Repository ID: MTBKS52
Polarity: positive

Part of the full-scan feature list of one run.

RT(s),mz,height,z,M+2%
443,158.010,8.5e0,-,-
444,145.935,1.2e1,-,-
444,432.109,8.1e0,-,-
444,113.017,7.2e0,-,-
445,100.511,2.0e1,-,-
445,169.978,1.5e1,-,-
445,111.518,1.4e1,-,-
445,112.969,7.5e0,-,-
445,112.519,5.1e0,-,-
445,101.510,6.1e0,-,-
445,202.012,5.9e0,-,-
446,128.953,4.7e1,-,-
446,143.966,1.7e1,-,-
446,156.002,1.1e1,-,-
446,186.960,3.4e1,-,-
446,126.962,7.2e0,-,-
447,543.286,1.7e1,-,-
447,137.986,1.0e1,-,-
448,171.994,1.3e1,-,-
448,117.939,7.9e0,-,-
449,147.120,2.4e1,-,-
449,165.131,2.1e1,-,-
449,139.991,1.7e1,-,-
449,185.989,1.6e1,-,-
449,303.893,9.1e0,-,-
449,102.097,2.4e1,-,-
450,130.971,4.3e1,-,-
450,139.967,9.7e0,-,-
450,156.974,8.1e0,-,-
450,112.526,6.5e0,-,-
451,184.987,9.1e0,-,-
452,182.988,2.7e1,-,-
452,111.988,2.3e1,-,-
452,133.106,2.8e1,-,-
453,213.155,4.5e1,-,-
453,426.183,2.4e1,-,-
453,107.086,1.3e1,-,-
453,362.299,4.1e1,-,-
453,386.181,2.4e1,-,-
453,133.102,2.1e1,-,-
453,712.395,1.9e1,-,-
453,376.311,1.9e1,-,-
453,167.147,1.6e1,-,-
453,351.155,1.0e1,-,-
453,175.075,6.5e0,-,-
454,389.164,2.7e1,-,-
454,195.591,1.0e1,-,-
454,723.421,9.1e0,-,-
454,612.298,1.4e1,-,-
455,165.127,1.5e1,-,-
455,113.019,1.0e1,-,-
455,112.517,7.1e0,-,-
455,367.162,2.4e1,-,-
455,171.998,8.1e0,-,-
456,115.968,1.9e1,-,-
456,308.103,1.5e1,-,-
456,139.990,1.3e1,-,-
456,117.966,8.3e0,-,-
457,387.175,3.6e1,-,-
457,107.091,6.9e0,-,-
457,125.967,6.1e0,-,-
457,153.992,5.5e0,-,-
457,201.009,2.9e1,-,-
457,135.118,1.2e1,-,-
457,112.517,7.1e0,-,-
457,425.177,5.0e0,-,-
458,186.967,3.2e1,-,-
458,177.133,2.4e1,-,-
458,362.295,2.4e1,-,-
458,184.982,1.5e1,-,-
458,241.896,1.0e1,-,-
458,111.522,1.3e1,-,-
458,369.203,9.1e0,-,-
458,156.968,7.1e0,-,-
458,283.076,6.1e0,-,-
458,101.506,5.1e0,-,-
458,112.955,5.1e0,-,-
459,149.133,3.8e1,-,-
459,599.319,2.9e1,-,-
459,271.091,1.7e1,-,-
459,143.959,1.6e1,-,-
459,482.229,1.8e1,-,-
460,279.101,3.3e1,-,-
460,119.089,8.1e0,-,-
460,309.104,8.1e0,-,-
460,135.122,1.3e1,-,-
461,185.990,1.9e1,-,-
461,269.095,2.4e1,-,-
461,180.151,1.1e1,-,-
462,238.072,3.4e1,-,-
462,111.983,1.7e1,-,-
463,186.961,3.0e1,-,-
463,117.952,8.8e0,-,-
463,133.099,5.1e0,-,-
463,100.515,1.4e1,-,-
463,112.520,8.1e0,-,-
465,139.992,2.3e1,-,-
465,149.954,6.1e0,-,-
466,110.020,2.8e1,-,-
466,238.069,1.9e1,-,-
466,130.970,4.5e1,-,-
466,182.985,3.4e1,-,-
466,100.014,8.1e0,-,-
467,241.891,1.8e1,-,-
467,102.095,2.9e1,-,-
468,142.963,1.4e1,-,-
468,257.110,1.0e1,-,-
468,145.931,6.7e0,-,-
468,113.021,6.8e0,-,-
469,201.013,3.9e1,-,-
469,185.986,1.6e1,-,-
469,145.961,6.1e0,-,-
470,139.994,1.7e1,-,-
470,142.972,1.5e1,-,-
470,107.075,6.1e0,-,-
470,100.511,1.8e1,-,-
470,126.954,8.1e0,-,-
471,682.272,2.1e1,-,-
471,141.004,1.2e1,-,-
472,681.277,1.1e1,-,-
472,506.292,1.1e1,-,-
472,117.964,9.1e0,-,-
473,531.303,4.8e1,-,-
473,620.233,8.1e0,-,-
473,303.260,5.1e0,-,-
473,127.042,5.1e0,-,-
473,102.094,2.4e1,-,-
474,607.308,3.7e1,-,-
474,143.965,1.4e1,-,-
474,739.165,6.1e0,-,-
475,155.001,4.7e1,-,-
475,186.963,3.4e1,-,-
475,505.287,2.8e1,-,-
475,185.985,2.1e1,-,-
475,547.302,1.7e1,-,-
475,140.997,8.1e0,-,-
475,130.012,7.1e0,-,-
476,182.990,3.4e1,-,-
477,110.021,2.9e1,-,-
477,111.522,1.3e1,-,-
478,112.520,1.0e1,-,-
478,113.021,7.1e0,-,-
479,114.970,9.1e0,-,-
479,112.963,1.2e1,-,-
480,640.266,1.3e1,-,-
480,199.994,9.1e0,-,-
480,529.269,8.1e0,-,-
480,608.323,7.1e0,-,-
480,165.987,7.1e0,-,-
481,113.015,7.1e0,-,-
481,115.967,2.0e1,-,-
481,185.983,1.8e1,-,-
481,100.016,8.1e0,-,-
483,139.988,1.9e1,-,-
483,143.965,1.5e1,-,-
483,169.977,1.4e1,-,-
484,138.982,8.1e0,-,-
485,186.960,3.2e1,-,-
485,184.988,1.8e1,-,-
486,144.983,8.1e0,-,-
486,184.993,1.6e1,-,-
487,154.998,4.1e1,-,-
487,102.092,3.0e1,-,-
487,131.968,4.1e0,-,-
488,201.013,3.8e1,-,-
489,111.523,1.4e1,-,-
489,165.991,1.0e1,-,-
489,112.523,8.1e0,-,-
489,100.017,7.0e0,-,-
489,124.961,6.1e0,-,-
490,112.960,1.3e1,-,-
490,102.949,4.5e0,-,-
491,102.094,2.6e1,-,-
491,155.003,4.2e1,-,-
491,111.983,2.7e1,-,-
491,228.206,1.1e1,-,-
491,113.017,1.0e1,-,-
492,183.988,8.1e0,-,-
492,112.020,3.9e1,-,-
492,185.984,1.8e1,-,-
492,127.963,4.1e0,-,-
493,140.998,1.2e1,-,-
493,137.986,6.5e0,-,-
494,143.964,2.2e1,-,-
494,101.070,5.1e0,-,-
494,241.888,1.9e1,-,-
494,211.171,5.1e0,-,-
494,229.199,5.1e0,-,-
495,182.989,4.6e1,-,-
495,117.935,5.1e0,-,-
495,228.199,1.9e1,-,-
495,130.016,4.1e0,-,-
496,186.964,3.3e1,-,-
496,169.981,1.9e1,-,-
496,115.969,2.1e1,-,-
496,111.519,1.3e1,-,-
497,139.992,2.0e1,-,-
497,100.509,1.5e1,-,-
498,100.512,2.3e1,-,-
498,113.016,9.0e0,-,-
499,155.001,3.8e1,-,-
499,204.966,5.1e0,-,-
500,102.032,7.1e0,-,-
502,186.967,3.3e1,-,-
502,275.900,8.1e0,-,-
502,144.986,6.2e0,-,-
503,158.007,1.3e1,-,-
503,184.989,1.1e1,-,-
503,117.962,9.1e0,-,-
503,112.521,7.1e0,-,-
505,110.021,2.8e1,-,-
505,100.510,2.4e1,-,-
505,112.517,9.1e0,-,-
506,324.225,4.5e1,-,-
506,275.895,6.1e0,-,-
506,110.524,5.1e0,-,-
507,111.985,2.1e1,-,-
507,143.960,1.5e1,-,-
507,107.074,6.1e0,-,-
508,184.987,2.0e1,-,-
508,102.130,4.1e0,-,-
509,138.994,5.1e0,-,-
509,137.980,5.1e0,-,-
510,100.013,5.1e0,-,-
510,142.965,1.2e1,-,-
511,171.999,1.3e1,-,-
511,102.033,8.7e0,-,-
511,186.963,4.2e1,-,-
512,155.003,4.2e1,-,-
512,185.990,2.3e1,-,-
512,149.958,8.1e0,-,-
512,110.522,5.9e0,-,-
512,236.942,1.0e1,-,-
512,387.193,8.1e0,-,-
513,182.985,3.9e1,-,-
513,115.971,2.1e1,-,-
513,111.989,2.2e1,-,-
514,185.982,1.7e1,-,-
515,204.957,4.6e0,-,-
515,110.020,3.4e1,-,-
515,158.009,1.3e1,-,-
516,111.525,1.3e1,-,-
516,275.894,6.1e0,-,-
516,113.068,6.0e0,-,-
517,182.989,4.2e1,-,-
517,324.226,2.0e1,-,-
517,265.117,1.2e1,-,-
517,169.977,1.2e1,-,-
518,100.511,2.1e1,-,-
519,165.994,1.0e1,-,-
519,313.906,5.1e0,-,-
519,223.993,5.1e0,-,-
520,201.014,3.6e1,-,-
520,110.023,2.6e1,-,-
520,147.965,6.3e0,-,-
520,112.521,1.1e1,-,-
521,184.993,1.5e1,-,-
521,149.957,9.6e0,-,-
522,111.986,2.0e1,-,-
522,208.951,7.1e0,-,-
522,111.523,1.7e1,-,-
523,201.010,3.8e1,-,-
523,154.998,4.1e1,-,-
523,100.508,2.2e1,-,-
523,100.017,5.9e0,-,-
524,275.897,6.1e0,-,-
524,130.973,3.2e1,-,-
524,169.977,1.7e1,-,-
524,165.996,1.0e1,-,-
524,202.019,7.1e0,-,-
524,158.007,7.1e0,-,-
526,117.936,7.9e0,-,-
526,159.972,9.1e0,-,-
527,113.016,1.2e1,-,-
527,258.884,9.1e0,-,-
527,109.027,5.1e0,-,-
527,241.889,1.7e1,-,-
527,282.914,5.1e0,-,-
528,141.000,1.3e1,-,-
528,185.996,2.2e1,-,-
528,110.521,6.9e0,-,-
528,140.962,6.2e0,-,-
529,139.989,2.7e1,-,-
530,107.070,8.8e0,-,-
531,155.002,3.7e1,-,-
531,112.962,1.2e1,-,-
531,113.021,1.0e1,-,-
531,110.524,8.8e0,-,-
532,169.983,1.4e1,-,-
532,260.905,4.1e0,-,-
533,102.095,2.1e1,-,-
533,303.891,9.1e0,-,-
533,154.962,4.8e0,-,-
534,186.959,3.0e1,-,-
534,101.013,5.1e0,-,-
534,127.971,4.1e0,-,-
535,262.852,5.1e0,-,-
535,130.970,4.5e1,-,-
536,201.016,3.7e1,-,-
536,258.901,1.3e1,-,-
536,159.967,1.1e1,-,-
536,129.960,8.1e0,-,-
536,110.020,3.3e1,-,-
536,241.892,1.9e1,-,-
536,142.965,1.6e1,-,-
537,275.214,5.1e0,-,-
537,101.072,6.9e0,-,-
538,155.000,3.7e1,-,-
538,139.994,1.8e1,-,-
539,100.014,9.1e0,-,-
540,121.069,3.6e1,-,-
540,126.966,6.1e0,-,-
540,267.129,3.8e1,-,-
540,185.991,2.0e1,-,-
541,404.215,3.7e1,-,-
541,425.143,2.1e1,-,-
541,201.008,3.6e1,-,-
541,139.989,2.3e1,-,-
541,366.043,8.1e0,-,-
541,129.056,4.1e0,-,-
542,182.985,3.5e1,-,-
542,111.525,1.5e1,-,-
542,222.060,6.1e0,-,-
543,268.136,5.1e0,-,-
543,281.113,2.1e1,-,-
543,791.383,7.1e0,-,-
544,101.078,8.8e0,-,-
544,112.523,9.1e0,-,-
544,165.987,7.1e0,-,-
544,446.246,5.1e0,-,-
545,139.970,1.6e1,-,-
545,113.019,1.3e1,-,-
545,466.231,3.2e1,-,-
545,102.096,2.3e1,-,-
546,111.521,1.9e1,-,-
546,140.963,1.0e1,-,-
546,130.967,3.3e1,-,-
546,112.519,8.8e0,-,-
547,201.013,3.7e1,-,-
547,112.965,8.1e0,-,-
547,159.966,5.1e0,-,-
547,155.004,3.5e1,-,-
547,115.968,2.0e1,-,-
547,471.247,5.1e0,-,-
548,149.953,9.1e0,-,-
548,475.263,1.2e1,-,-
549,474.248,4.5e1,-,-
549,182.989,3.7e1,-,-
549,267.126,2.2e1,-,-
549,241.889,1.7e1,-,-
550,128.953,4.3e1,-,-
550,114.976,6.1e0,-,-
550,169.981,1.5e1,-,-
550,125.966,4.1e0,-,-
551,111.525,1.1e1,-,-
551,223.989,8.9e0,-,-
551,100.010,5.1e0,-,-
552,410.161,8.1e0,-,-
552,149.026,5.1e0,-,-
553,184.989,2.0e1,-,-
553,111.521,1.6e1,-,-
553,790.401,7.1e0,-,-
553,159.975,1.1e1,-,-
553,171.999,1.0e1,-,-
554,267.134,2.3e1,-,-
554,113.022,9.6e0,-,-
554,100.017,8.1e0,-,-
554,126.975,5.1e0,-,-
554,474.249,3.3e1,-,-
554,102.094,2.5e1,-,-
554,185.988,1.3e1,-,-
554,303.892,1.1e1,-,-
555,186.961,3.6e1,-,-
555,182.983,3.5e1,-,-
556,202.012,4.8e0,-,-
556,143.964,2.3e1,-,-
556,486.113,1.1e1,-,-
557,433.247,2.3e1,-,-
557,112.963,1.6e1,-,-
557,145.929,9.1e0,-,-
557,110.021,3.4e1,-,-
557,156.967,6.1e0,-,-
558,201.012,3.6e1,-,-
558,101.076,1.2e1,-,-
559,115.968,2.0e1,-,-
559,126.961,7.1e0,-,-
559,102.036,7.4e0,-,-
560,102.091,1.7e1,-,-
561,128.955,4.8e1,-,-
562,186.962,2.9e1,-,-
562,112.516,1.3e1,-,-
562,107.079,8.1e0,-,-
563,201.016,3.9e1,-,-
563,153.006,5.1e0,-,-
564,169.979,1.6e1,-,-
564,114.977,8.1e0,-,-
564,124.962,5.1e0,-,-
564,140.990,9.7e0,-,-
564,158.012,9.5e0,-,-
565,144.994,6.1e0,-,-
